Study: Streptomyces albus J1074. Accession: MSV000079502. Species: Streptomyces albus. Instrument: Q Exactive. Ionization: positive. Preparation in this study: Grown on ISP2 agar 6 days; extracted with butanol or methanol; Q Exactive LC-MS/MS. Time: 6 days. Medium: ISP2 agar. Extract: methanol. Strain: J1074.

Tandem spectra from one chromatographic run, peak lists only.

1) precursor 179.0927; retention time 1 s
Ion m/z;Height
95.0608;1720
137.0821;9999
179.0933;1355

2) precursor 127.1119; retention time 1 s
Ion m/z;Height
81.0705;2365
85.0654;822
109.0651;772
109.1015;9999
127.1117;1062

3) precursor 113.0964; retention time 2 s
Ion m/z;Height
85.0653;1589
95.0497;4023
95.0860;9999
113.0963;2766

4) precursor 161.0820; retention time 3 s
Ion m/z;Height
93.0452;3847
95.0606;1335
96.0447;1418
105.0700;1000
119.0606;1774
120.0558;6406
121.0635;1916
133.0647;2946
134.0713;1697
161.0819;9999

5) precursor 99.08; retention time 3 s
Ion m/z;Height
81.0705;9999
99.0808;2890

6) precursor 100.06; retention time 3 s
Ion m/z;Height
82.0737;2730
83.0860;3066
85.0402;9999

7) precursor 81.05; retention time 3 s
Ion m/z;Height
81.0176;1739
81.0453;8061
81.0704;9999

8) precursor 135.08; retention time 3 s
Ion m/z;Height
91.0547;1213
93.0450;834
93.0703;2717
94.0529;431
95.0496;2489
105.0703;762
107.0495;7280
107.0859;9999
119.0856;1006
135.0803;7826

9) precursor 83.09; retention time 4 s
Ion m/z;Height
83.0244;207
83.0497;9999
83.0860;2690

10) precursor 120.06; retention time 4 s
Ion m/z;Height
91.0547;2549
92.0580;7624
93.0452;9999
105.0701;3174

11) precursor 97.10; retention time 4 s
Ion m/z;Height
86.3558;1675
97.1016;9999

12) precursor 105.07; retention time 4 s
Ion m/z;Height
93.1309;84
95.0497;840
103.0545;1389
105.0702;9999

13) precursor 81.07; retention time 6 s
Ion m/z;Height
81.0176;1658
81.0453;4455
81.0705;9999

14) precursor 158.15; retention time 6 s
Ion m/z;Height
83.0861;166
84.0896;191
102.0918;2771
154.8784;157
158.1539;9999

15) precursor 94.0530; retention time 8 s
Ion m/z;Height
80.0349;1103
82.0143;9999
92.0000;862

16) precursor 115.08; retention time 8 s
Ion m/z;Height
88.9688;473
90.9482;4216
91.9487;3562
97.0652;9999

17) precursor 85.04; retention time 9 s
Ion m/z;Height
84.9246;62
84.9380;112
84.9602;9999
85.0290;1405
85.0515;331
85.0652;895

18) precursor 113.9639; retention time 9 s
Ion m/z;Height
90.9481;9189
113.9638;9999

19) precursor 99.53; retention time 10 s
Ion m/z;Height
80.9456;1592
81.0704;2475
87.0046;917
88.0047;9999
97.0099;3181

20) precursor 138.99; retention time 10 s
Ion m/z;Height
97.9598;1277
115.9702;9999
116.9725;634
121.0286;1219

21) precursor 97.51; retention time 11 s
Ion m/z;Height
86.0071;9999
88.9530;1258
90.9482;3286
95.0122;464

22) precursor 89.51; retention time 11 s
Ion m/z;Height
87.0046;9999

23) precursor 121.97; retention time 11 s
Ion m/z;Height
80.9456;9384
98.9560;2364
116.9664;9999

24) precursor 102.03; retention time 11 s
Ion m/z;Height
83.9304;855
84.0529;993
85.0290;1036
88.0236;805
90.0011;896
97.0081;9999

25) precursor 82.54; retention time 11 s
Ion m/z;Height
80.0349;9999
80.0579;2098

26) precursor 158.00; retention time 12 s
Ion m/z;Height
97.0080;2624
102.0918;1521
106.9923;8525
111.9686;1122
125.0026;9999

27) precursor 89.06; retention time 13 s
Ion m/z;Height
87.0046;9999

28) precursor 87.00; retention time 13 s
Ion m/z;Height
85.9578;147
86.9566;246
87.0046;9999
87.0446;4875
87.0923;658

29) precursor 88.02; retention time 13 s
Ion m/z;Height
85.0078;874
86.0076;9999
88.0220;6456

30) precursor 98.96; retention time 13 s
Ion m/z;Height
80.9456;2673
81.0704;1213
87.0046;9999
88.0048;808
90.9482;850
